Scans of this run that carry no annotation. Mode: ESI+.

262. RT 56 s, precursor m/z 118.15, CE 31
	72.13 | 100.0%

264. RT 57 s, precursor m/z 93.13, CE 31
	75.16 | 100.0%

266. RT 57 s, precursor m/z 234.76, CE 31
	72.17 | 2.5%
	118.09 | 100.0%
	179.06 | 3.0%
	216.99 | 7.8%

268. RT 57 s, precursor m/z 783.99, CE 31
	271.03 | 5.1%
	288.94 | 7.4%
	324.35 | 10.7%
	325.01 | 100.0%
	485.82 | 8.8%
	486.76 | 84.9%
	504.36 | 5.0%
	648.18 | 3.6%
	648.80 | 12.7%
	666.77 | 8.7%

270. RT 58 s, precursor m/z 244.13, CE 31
	112.08 | 100.0%

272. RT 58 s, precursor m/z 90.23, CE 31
	62.20 | 92.5%
	72.02 | 100.0%

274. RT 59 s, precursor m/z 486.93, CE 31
	244.03 | 100.0%

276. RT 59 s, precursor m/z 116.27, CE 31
	70.08 | 100.0%
	98.20 | 2.0%

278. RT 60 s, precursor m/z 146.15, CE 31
	60.18 | 12.9%
	85.10 | 92.0%
	86.17 | 40.6%
	87.10 | 75.5%
	99.07 | 12.1%
	103.31 | 7.7%
	104.12 | 63.1%
	127.09 | 76.2%
	128.10 | 100.0%
	129.04 | 53.3%

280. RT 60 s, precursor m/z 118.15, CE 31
	72.12 | 100.0%

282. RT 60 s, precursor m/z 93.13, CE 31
	57.09 | 12.0%
	75.07 | 100.0%

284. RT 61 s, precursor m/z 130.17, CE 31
	84.13 | 100.0%
	85.14 | 2.8%
	112.09 | 22.2%

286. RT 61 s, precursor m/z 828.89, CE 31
	286.93 | 8.8%
	324.78 | 100.0%
	486.14 | 88.3%
	486.84 | 28.4%
	608.26 | 11.3%
	648.96 | 59.6%
	666.30 | 49.7%

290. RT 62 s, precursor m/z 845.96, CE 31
	325.02 | 18.6%
	486.56 | 67.1%
	504.55 | 21.2%
	581.97 | 13.8%
	641.65 | 11.9%
	648.85 | 76.9%
	666.74 | 38.0%
	810.73 | 100.0%
	828.16 | 52.2%
	828.91 | 74.5%

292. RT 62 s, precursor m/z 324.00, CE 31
	112.05 | 100.0%

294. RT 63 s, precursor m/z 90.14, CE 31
	56.98 | 2.8%
	60.42 | 7.4%
	61.53 | 29.6%
	62.16 | 34.3%
	72.13 | 100.0%
	73.13 | 3.3%
	90.24 | 2.5%

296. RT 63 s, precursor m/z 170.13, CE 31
	124.07 | 100.0%
	153.04 | 24.2%

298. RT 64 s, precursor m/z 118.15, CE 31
	72.12 | 100.0%

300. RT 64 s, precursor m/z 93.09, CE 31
	57.19 | 14.1%
	75.16 | 100.0%

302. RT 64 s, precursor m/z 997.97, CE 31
	288.88 | 4.4%
	324.88 | 79.7%
	485.99 | 29.2%
	486.76 | 100.0%
	504.65 | 6.6%
	648.02 | 9.4%
	648.85 | 60.8%
	666.78 | 9.6%
	810.87 | 12.3%
	828.60 | 7.2%

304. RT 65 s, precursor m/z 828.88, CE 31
	324.32 | 20.1%
	325.04 | 46.6%
	486.76 | 100.0%
	504.45 | 23.5%
	648.41 | 44.0%
	649.08 | 14.7%
	666.08 | 10.7%
	666.78 | 8.4%
	810.57 | 36.0%
	811.18 | 15.1%

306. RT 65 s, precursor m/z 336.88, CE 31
	169.15 | 100.0%

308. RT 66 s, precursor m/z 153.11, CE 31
	107.06 | 33.7%
	136.05 | 100.0%

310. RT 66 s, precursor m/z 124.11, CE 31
	80.18 | 4.8%
	81.40 | 1.5%
	95.03 | 1.5%
	97.16 | 2.3%
	105.94 | 2.6%
	107.23 | 1.3%
	124.11 | 100.0%

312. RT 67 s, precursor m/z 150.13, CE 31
	104.07 | 37.5%
	133.03 | 100.0%
	134.09 | 2.9%

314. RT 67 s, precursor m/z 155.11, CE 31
	107.12 | 9.3%
	108.10 | 28.7%
	109.09 | 26.6%
	136.21 | 7.6%
	137.10 | 100.0%
	138.09 | 93.2%

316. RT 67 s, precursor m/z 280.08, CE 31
	262.14 | 100.0%

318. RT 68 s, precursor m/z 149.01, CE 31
	104.07 | 30.1%
	131.12 | 5.8%
	133.02 | 100.0%

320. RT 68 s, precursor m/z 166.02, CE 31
	148.94 | 100.0%

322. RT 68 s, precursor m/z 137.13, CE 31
	65.08 | 5.9%
	73.30 | 3.5%
	81.09 | 3.9%
	90.22 | 4.3%
	91.05 | 4.7%
	94.03 | 11.7%
	95.27 | 2.7%
	109.11 | 3.5%
	119.06 | 44.4%
	137.13 | 100.0%

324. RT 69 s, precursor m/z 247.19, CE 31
	114.08 | 41.4%
	115.14 | 21.6%
	148.09 | 18.3%
	175.13 | 81.5%
	184.09 | 13.7%
	187.09 | 100.0%
	188.09 | 53.6%
	213.09 | 26.7%
	229.15 | 42.7%
	230.12 | 18.9%

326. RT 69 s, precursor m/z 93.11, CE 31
	57.17 | 12.5%
	75.04 | 100.0%

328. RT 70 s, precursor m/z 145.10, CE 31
	85.11 | 100.0%
	86.10 | 6.9%
	99.08 | 4.6%
	103.17 | 4.7%
	127.06 | 51.7%

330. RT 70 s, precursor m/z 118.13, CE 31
	72.13 | 100.0%

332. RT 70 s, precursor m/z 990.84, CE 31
	324.80 | 7.1%
	428.47 | 21.2%
	487.75 | 34.7%
	489.12 | 10.4%
	810.23 | 28.2%
	810.90 | 100.0%
	824.74 | 40.3%
	841.57 | 44.8%
	949.92 | 5.2%

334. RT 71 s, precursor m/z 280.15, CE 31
	221.24 | 3.6%
	262.10 | 100.0%

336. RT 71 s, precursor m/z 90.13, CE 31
	61.36 | 18.4%
	61.97 | 45.4%
	72.17 | 100.0%

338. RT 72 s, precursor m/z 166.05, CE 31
	120.19 | 5.6%
	123.10 | 2.1%
	124.08 | 3.0%
	138.14 | 2.3%
	148.93 | 100.0%
	166.07 | 2.2%

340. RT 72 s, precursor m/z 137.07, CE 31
	81.14 | 35.7%
	95.13 | 27.2%
	99.23 | 6.7%
	100.09 | 23.6%
	101.12 | 6.9%
	108.15 | 4.7%
	109.11 | 7.1%
	118.40 | 12.8%
	119.11 | 35.0%
	137.13 | 100.0%

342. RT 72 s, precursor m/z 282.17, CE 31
	150.11 | 100.0%
	263.12 | 3.0%

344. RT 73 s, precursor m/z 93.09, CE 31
	57.18 | 10.5%
	75.05 | 100.0%

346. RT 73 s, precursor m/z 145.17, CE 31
	85.11 | 100.0%
	86.14 | 6.7%
	99.09 | 3.7%
	103.17 | 4.8%
	127.08 | 48.6%

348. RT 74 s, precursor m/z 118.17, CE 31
	72.18 | 100.0%

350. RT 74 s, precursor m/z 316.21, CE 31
	119.08 | 2.7%
	137.10 | 100.0%
	154.09 | 93.4%
	280.09 | 2.2%
	298.16 | 12.4%

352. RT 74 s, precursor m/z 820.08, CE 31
	489.96 | 23.0%
	504.11 | 31.9%
	567.37 | 29.1%
	648.86 | 87.7%
	657.45 | 100.0%
	669.19 | 29.6%
	728.77 | 27.9%
	758.34 | 35.8%
	767.47 | 29.8%
	777.23 | 19.2%

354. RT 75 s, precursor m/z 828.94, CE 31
	324.87 | 21.2%
	485.53 | 14.8%
	486.48 | 77.0%
	487.12 | 17.8%
	647.93 | 24.6%
	648.84 | 100.0%
	657.60 | 18.2%
	738.51 | 16.2%
	747.22 | 20.7%
	810.79 | 49.1%

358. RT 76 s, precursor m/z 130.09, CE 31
	84.08 | 100.0%

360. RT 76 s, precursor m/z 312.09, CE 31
	276.13 | 5.4%
	294.07 | 100.0%

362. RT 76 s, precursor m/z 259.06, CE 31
	110.09 | 25.7%
	127.07 | 100.0%
	130.08 | 95.7%
	153.13 | 2.8%
	169.11 | 3.5%
	205.02 | 2.9%
	223.06 | 3.9%
	241.03 | 6.2%
	242.07 | 9.2%

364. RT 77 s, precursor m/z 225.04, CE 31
	208.18 | 100.0%

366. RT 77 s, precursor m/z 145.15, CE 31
	85.11 | 100.0%
	86.11 | 6.0%
	99.12 | 2.7%
	103.08 | 4.8%
	127.05 | 46.8%

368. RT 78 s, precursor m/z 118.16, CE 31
	72.17 | 100.0%
	100.11 | 3.0%

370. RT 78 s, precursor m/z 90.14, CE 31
	60.19 | 4.3%
	61.23 | 22.5%
	62.01 | 66.1%
	72.09 | 100.0%
	73.18 | 7.3%

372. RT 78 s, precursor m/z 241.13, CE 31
	84.11 | 22.1%
	128.12 | 31.3%
	144.15 | 16.5%
	168.07 | 5.2%
	196.10 | 100.0%
	197.14 | 13.4%
	213.20 | 4.9%
	222.10 | 4.3%
	223.14 | 4.2%
	241.23 | 6.1%

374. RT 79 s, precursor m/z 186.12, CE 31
	140.15 | 23.3%
	168.34 | 9.2%
	169.12 | 100.0%
	170.12 | 4.2%

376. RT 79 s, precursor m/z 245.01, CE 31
	113.19 | 100.0%

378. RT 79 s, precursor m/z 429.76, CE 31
	162.09 | 43.1%
	186.10 | 100.0%
	293.92 | 34.6%
	341.16 | 76.3%
	358.42 | 15.6%
	386.30 | 17.1%
	402.28 | 11.6%
	410.96 | 9.7%
	412.04 | 38.5%
	413.12 | 34.8%

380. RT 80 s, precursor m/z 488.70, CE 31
	164.09 | 100.0%
	165.17 | 9.4%
	245.02 | 28.3%
	326.08 | 23.1%
	327.20 | 6.4%
	389.40 | 3.1%
	443.41 | 3.3%
	469.41 | 7.9%
	470.16 | 15.2%
	471.16 | 8.7%

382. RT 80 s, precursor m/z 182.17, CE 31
	134.17 | 3.6%
	135.30 | 3.0%
	136.11 | 23.3%
	138.17 | 3.8%
	163.04 | 4.8%
	165.03 | 100.0%
	166.09 | 2.7%

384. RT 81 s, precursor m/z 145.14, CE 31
	85.14 | 100.0%
	86.18 | 5.6%
	99.17 | 2.7%
	103.14 | 5.1%
	127.07 | 42.5%

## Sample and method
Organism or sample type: Rattus norvegicus
Mass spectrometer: Thermo Q Exactive Orbitrap
Material: brain tissue
Method: positive mode, reversed phase C18-PFP
Sample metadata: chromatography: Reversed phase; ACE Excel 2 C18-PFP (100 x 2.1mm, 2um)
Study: Cocaine administration and withdrawal
Accession: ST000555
